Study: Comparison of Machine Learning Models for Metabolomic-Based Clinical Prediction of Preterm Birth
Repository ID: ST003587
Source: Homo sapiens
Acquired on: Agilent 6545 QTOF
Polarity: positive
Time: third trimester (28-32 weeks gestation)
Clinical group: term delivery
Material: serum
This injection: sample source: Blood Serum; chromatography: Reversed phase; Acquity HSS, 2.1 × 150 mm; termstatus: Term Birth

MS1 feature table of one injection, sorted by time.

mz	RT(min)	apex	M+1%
69.495	6.95	3.6e2	-
241.119	6.95	3.6e2	-
295.151	6.95	3.5e2	-
339.141	6.96	3.6e2	-
423.198	6.96	3.3e2	-
251.162	6.97	3.1e2	-
158.154	6.97	3.3e2	-
193.120	6.99	3.7e2	-
313.161	6.99	3.3e2	-
265.104	7.00	3.6e2	-
64.016	7.01	2.8e2	-
237.110	7.02	3.4e2	-
253.140	7.03	4.5e2	-
209.152	7.03	3.8e2	-
214.918	7.04	3.8e2	-
263.161	7.04	3.8e2	-
283.150	7.05	3.1e2	-
339.140	7.06	3.3e2	-
261.110	7.06	9.8e2	-
233.115	7.06	4.1e2	-
98.962	7.06	3.8e2	-
122.097	7.07	3.1e2	-
251.162	7.07	3.2e2	-
167.013	7.07	3.2e2	-
67.996	7.09	3.5e2	-
253.104	7.09	5.2e2	-
579.370	7.09	3.7e2	-
236.162	7.10	9.8e2	-
381.188	7.10	3.5e2	-
265.140	7.10	3.5e2	-
251.125	7.10	3.2e2	-
279.156	7.11	9.4e2	-
943.988	7.11	2.9e2	-
191.164	7.11	4.2e2	-
69.495	7.11	4.1e2	-
311.182	7.12	3.1e2	-
667.422	7.12	3.7e2	-
253.177	7.14	4.8e2	-
341.193	7.14	5.4e2	-
367.217	7.14	4.2e2	-
263.125	7.14	3.2e2	-
124.087	7.14	3.2e2	-
623.396	7.15	4.4e2	-
711.448	7.15	2.9e2	-
163.075	7.15	9.6e2	-
490.297	7.15	3.9e2	-
389.233	7.16	4.6e2	-
145.064	7.16	4.4e2	-
411.245	7.17	5.7e2	-
270.206	7.17	4.3e2	-
455.271	7.17	4.3e2	-
292.187	7.17	4.1e2	-
88.509	7.18	5.0e2	-
571.344	7.18	4.4e2	-
477.285	7.18	3.5e2	-
158.154	7.18	4.6e2	-
171.101	7.18	4.2e2	-
313.133	7.19	1.1e3	-
359.137	7.19	6.5e2	-
185.570	7.19	5.5e2	-
329.104	7.19	4.4e2	-
239.164	7.19	4.2e2	-
382.144	7.19	3.6e2	-
292.211	7.19	2.4e2	-
227.059	7.20	5.7e2	-
263.161	7.20	5.3e2	-
254.247	7.20	5.1e2	-
311.146	7.20	4.7e2	-
367.172	7.20	3.1e2	-
373.219	7.21	5.7e2	-
249.146	7.21	4.2e2	-
433.258	7.21	4.5e2	-
251.162	7.21	3.3e2	-
167.013	7.23	3.2e2	-
261.145	7.24	3.6e2	-
130.966	7.24	3.0e2	-
499.297	7.25	2.8e2	-
131.002	7.26	1.0e3	-
263.123	7.26	4.2e2	-
943.987	7.26	2.8e2	-
188.000	7.26	8.9e2	-
127.112	7.26	8.3e2	-
320.101	7.26	5.8e2	-
313.096	7.26	5.6e2	-
291.156	7.26	4.0e2	-
170.083	7.26	3.9e2	-
238.133	7.27	9.2e2	-
219.159	7.27	6.0e2	-
172.028	7.27	4.7e2	-
345.223	7.27	3.8e2	-
67.996	7.27	3.0e2	-
293.135	7.27	2.9e2	-
327.140	7.27	8.3e2	-
209.115	7.28	5.0e2	-
214.918	7.29	3.1e2	-
265.177	7.30	5.3e2	-
445.276	7.30	4.3e2	-
184.986	7.31	3.4e2	-
267.157	7.31	2.9e2	-
266.175	7.32	2.4e2	-
389.250	7.32	6.1e2	-
433.275	7.32	4.3e2	-
100.076	7.32	3.0e2	-
249.146	7.33	2.4e2	-
477.300	7.33	2.9e2	-
213.146	7.34	9.8e2	-
177.007	7.34	3.3e2	-
123.116	7.34	2.9e2	-
167.143	7.34	6.6e2	-
185.154	7.35	5.9e2	-
226.952	7.35	2.6e2	-
239.127	7.36	5.9e2	-
317.279	7.36	4.8e2	-
122.097	7.36	3.3e2	-
163.075	7.36	5.3e2	-
110.009	7.36	3.3e2	-
265.140	7.37	2.7e2	-
104.008	7.37	2.6e2	-
243.055	7.37	2.5e2	-
271.049	7.37	4.4e2	-
351.177	7.37	3.6e2	-
124.964	7.37	2.7e2	-
205.143	7.38	6.1e2	-
87.044	7.39	4.8e2	-
146.980	7.41	3.0e2	-
175.080	7.42	7.1e2	-
266.173	7.42	3.2e2	-
369.188	7.42	5.2e2	-
237.110	7.42	3.5e2	-
98.975	7.42	3.1e2	-
341.156	7.42	2.6e2	-
129.057	7.43	5.5e2	-
240.129	7.43	5.4e2	-
249.146	7.43	5.1e2	-
307.103	7.43	3.0e2	-
251.125	7.43	7.3e2	-
511.233	7.43	7.2e2	-
190.001	7.43	6.0e2	-
230.144	7.43	6.0e2	-
178.070	7.43	5.0e2	-
257.106	7.43	5.0e2	-
288.289	7.43	4.5e2	-
293.083	7.43	3.9e2	-
366.182	7.43	3.7e2	-
388.088	7.43	3.7e2	-
304.149	7.43	3.5e2	-
183.069	7.43	3.4e2	-
538.252	7.44	1.2e3	-
459.292	7.44	1.2e3	31
263.123	7.44	1.1e3	-
371.097	7.44	9.7e2	-
313.097	7.44	6.8e2	-
247.122	7.44	6.4e2	-
365.124	7.44	6.0e2	-
275.116	7.44	5.7e2	-
309.166	7.44	5.3e2	-
461.267	7.44	4.9e2	-
367.172	7.44	4.5e2	-
325.093	7.44	4.3e2	-
355.195	7.44	3.8e2	-
374.167	7.44	3.5e2	-
512.203	7.44	3.2e2	-
513.231	7.44	2.9e2	-
109.101	7.44	9.8e2	-
140.068	7.44	7.4e2	-
293.172	7.44	6.6e2	-
112.991	7.44	5.2e2	-
364.117	7.44	4.9e2	-
307.151	7.44	4.4e2	-
299.146	7.44	3.1e2	-
141.582	7.44	2.9e2	-
245.115	7.45	5.0e2	-
295.151	7.45	3.2e2	-
365.192	7.45	3.1e2	-
279.156	7.46	3.8e2	-
235.130	7.46	3.7e2	-
281.134	7.46	3.1e2	-
385.182	7.48	4.6e2	-
313.198	7.48	4.0e2	-
87.924	7.49	3.8e2	-
293.135	7.49	4.0e2	-
100.076	7.49	3.1e2	-
237.146	7.50	6.4e2	-
146.980	7.51	2.9e2	-
110.008	7.51	2.8e2	-
247.130	7.51	5.3e2	-
211.131	7.52	7.1e2	-
311.146	7.54	5.0e2	-
506.305	7.55	4.2e2	-
214.918	7.55	3.3e2	-
418.252	7.56	5.2e2	-
396.240	7.56	5.0e2	-
407.203	7.57	9.2e2	-
462.279	7.57	4.3e2	-
265.177	7.57	2.8e2	-
272.258	7.57	6.1e2	-
124.964	7.57	3.9e2	-
484.292	7.57	3.5e2	-
440.266	7.58	4.9e2	57
146.980	7.58	2.8e2	-
259.093	7.58	4.6e2	-
142.976	7.59	8.2e2	-
284.155	7.59	3.1e2	-
110.009	7.59	2.4e2	-
158.154	7.59	4.2e2	-
219.136	7.59	3.5e2	-
87.925	7.60	3.7e2	-
458.289	7.60	3.6e2	-
309.145	7.60	3.4e2	-
528.317	7.61	3.0e2	-
156.966	7.62	2.9e2	-
311.182	7.64	3.0e2	-
506.337	7.65	4.1e2	-
67.996	7.65	2.6e2	-
286.144	7.65	4.5e2	-
385.182	7.66	2.7e2	-
145.035	7.66	2.6e2	-
277.140	7.68	3.5e2	-
131.930	7.69	5.4e2	-
203.104	7.69	4.3e2	-
548.339	7.69	4.0e2	-
315.215	7.69	3.6e2	-
133.575	7.69	3.3e2	-
181.122	7.70	3.5e2	-
477.365	7.70	2.9e2	-
279.156	7.71	7.0e2	-
206.118	7.71	3.2e2	-
211.169	7.71	3.1e2	-
269.191	7.71	2.9e2	-
343.294	7.71	4.0e2	-
130.966	7.71	3.4e2	-
285.258	7.72	3.4e2	-
253.141	7.73	3.5e2	-
67.996	7.73	3.3e2	-
172.977	7.73	2.8e2	-
229.199	7.73	7.1e2	-
237.146	7.73	4.3e2	-
207.136	7.73	2.7e2	-
259.094	7.74	9.3e2	-
265.177	7.74	3.7e2	-
289.201	7.74	3.8e2	-
271.190	7.75	4.7e2	-
208.134	7.75	4.0e2	-
451.229	7.75	1.1e3	-
351.177	7.76	8.5e2	-
180.102	7.76	4.6e2	-
321.145	7.78	2.9e2	-
159.964	7.78	2.6e2	-
255.168	7.79	3.2e2	-
263.161	7.80	1.1e3	-
69.495	7.80	4.5e2	-
145.034	7.80	3.0e2	-
88.509	7.82	5.5e2	-
100.076	7.83	3.8e2	-
172.169	7.83	5.5e2	-
281.172	7.83	3.8e2	-
349.197	7.84	1.0e3	-
242.285	7.84	3.8e2	-
405.187	7.84	3.6e2	-
405.051	7.84	3.2e2	-
177.006	7.84	3.1e2	-
130.966	7.84	2.6e2	-
214.253	7.85	3.4e2	-
180.136	7.85	1.1e3	-
90.976	7.85	4.8e2	-
943.988	7.85	3.4e2	-
110.009	7.86	2.7e2	-
253.177	7.86	8.7e2	-
293.172	7.86	3.1e2	-
431.260	7.89	4.0e2	-
255.168	7.89	2.7e2	-
262.177	7.90	7.1e2	-
340.283	7.90	3.7e2	-
491.313	7.91	4.6e2	-
403.265	7.91	6.9e2	-
503.318	7.91	5.1e2	-
167.013	7.91	4.0e2	-
146.980	7.91	3.3e2	-
271.188	7.91	2.8e2	-
535.337	7.92	4.1e2	-
469.287	7.92	3.9e2	-
177.007	7.92	2.8e2	-
277.177	7.92	4.3e2	-
207.135	7.92	3.7e2	-
295.152	7.92	3.4e2	-
513.314	7.94	3.8e2	-
157.500	7.94	3.1e2	-
129.001	7.94	4.2e2	-
239.162	7.95	7.0e2	-
447.290	7.95	6.2e2	-
302.999	7.95	6.7e2	-
158.003	7.95	4.1e2	-
179.014	7.96	6.4e2	-
180.963	7.96	5.6e2	-
158.520	7.96	5.3e2	-
238.021	7.96	4.2e2	-
236.073	7.96	7.6e2	-
459.068	7.96	5.8e2	-
150.016	7.97	8.8e2	-
409.212	7.97	3.0e2	-
359.239	7.97	2.7e2	-
367.210	7.98	3.3e2	-
385.221	7.99	4.1e2	-
369.187	7.99	3.4e2	-
172.169	8.00	6.9e2	-
110.009	8.00	3.5e2	-
172.977	8.00	3.5e2	-
425.260	8.01	4.0e2	-
277.141	8.01	3.7e2	-
88.932	8.02	5.0e2	-
100.076	8.02	3.0e2	-
69.495	8.02	3.6e2	-
130.966	8.02	3.5e2	-
249.146	8.03	9.0e2	-
214.918	8.05	3.8e2	-
223.130	8.05	4.5e2	-
247.131	8.05	3.9e2	-
103.955	8.06	3.0e2	-
67.996	8.06	2.9e2	-
159.965	8.06	2.5e2	-
177.007	8.07	3.3e2	-
156.966	8.08	3.1e2	-
261.109	8.09	3.2e2	-
321.145	8.10	4.5e2	-
172.956	8.10	2.5e2	-
307.187	8.10	7.6e2	-
69.494	8.11	3.5e2	-
385.221	8.11	3.6e2	-
367.210	8.12	3.4e2	-
177.007	8.12	2.4e2	-
293.172	8.12	3.3e2	-
212.089	8.13	2.9e2	-
265.104	8.13	3.2e2	-
101.950	8.14	9.7e2	-
255.157	8.15	1.0e3	-
425.214	8.15	3.3e2	-
214.918	8.16	3.4e2	-
251.181	8.16	2.6e2	-
67.996	8.17	3.8e2	-
369.224	8.18	4.3e2	-
299.182	8.18	6.1e2	-
268.263	8.19	3.2e2	-
450.320	8.21	3.7e2	-
414.299	8.21	3.6e2	-
285.066	8.21	2.2e2	-
472.302	8.21	5.9e2	-
277.177	8.22	3.4e2	-
606.382	8.22	3.1e2	-
219.135	8.23	6.4e2	-
299.146	8.23	4.2e2	-
103.955	8.25	3.3e2	-
258.279	8.25	4.3e2	-
404.206	8.26	4.6e2	-
405.188	8.26	4.1e2	-
564.378	8.26	3.3e2	-
425.134	8.26	4.5e2	-
167.013	8.26	4.1e2	-
387.179	8.27	5.6e2	-
160.957	8.28	7.8e2	-
299.146	8.29	3.9e2	-
285.206	8.29	5.2e2	-
303.216	8.29	3.5e2	-
156.966	8.31	3.8e2	-
143.959	8.31	3.3e2	-
280.189	8.33	5.6e2	-
295.151	8.33	2.4e2	-
412.320	8.34	6.2e2	-
130.966	8.34	3.1e2	-
254.120	8.36	6.2e2	-
69.495	8.36	3.1e2	-
520.320	8.36	3.0e2	-
100.076	8.36	2.9e2	-
110.009	8.36	2.8e2	-
279.193	8.37	5.6e2	-
253.178	8.37	4.5e2	-
158.002	8.37	3.6e2	-
172.956	8.37	2.8e2	-
255.156	8.38	3.1e2	-
224.604	8.38	9.7e2	-
232.591	8.39	5.3e2	-
453.179	8.39	4.6e2	-
311.146	8.39	4.5e2	-
221.117	8.39	4.2e2	-
407.182	8.39	6.6e2	-
759.426	8.39	6.1e2	-
374.163	8.39	5.6e2	-
262.144	8.39	4.5e2	-
414.298	8.39	3.0e2	-
450.320	8.40	6.5e2	-
339.153	8.40	5.9e2	-
178.580	8.40	4.8e2	-
476.295	8.40	3.4e2	-
472.302	8.41	4.9e2	-
593.385	8.41	4.2e2	-
347.181	8.41	3.2e2	-
367.171	8.41	6.6e2	-
275.161	8.41	6.1e2	-
269.172	8.41	5.4e2	-
307.049	8.41	4.6e2	-
151.539	8.42	1.0e3	-
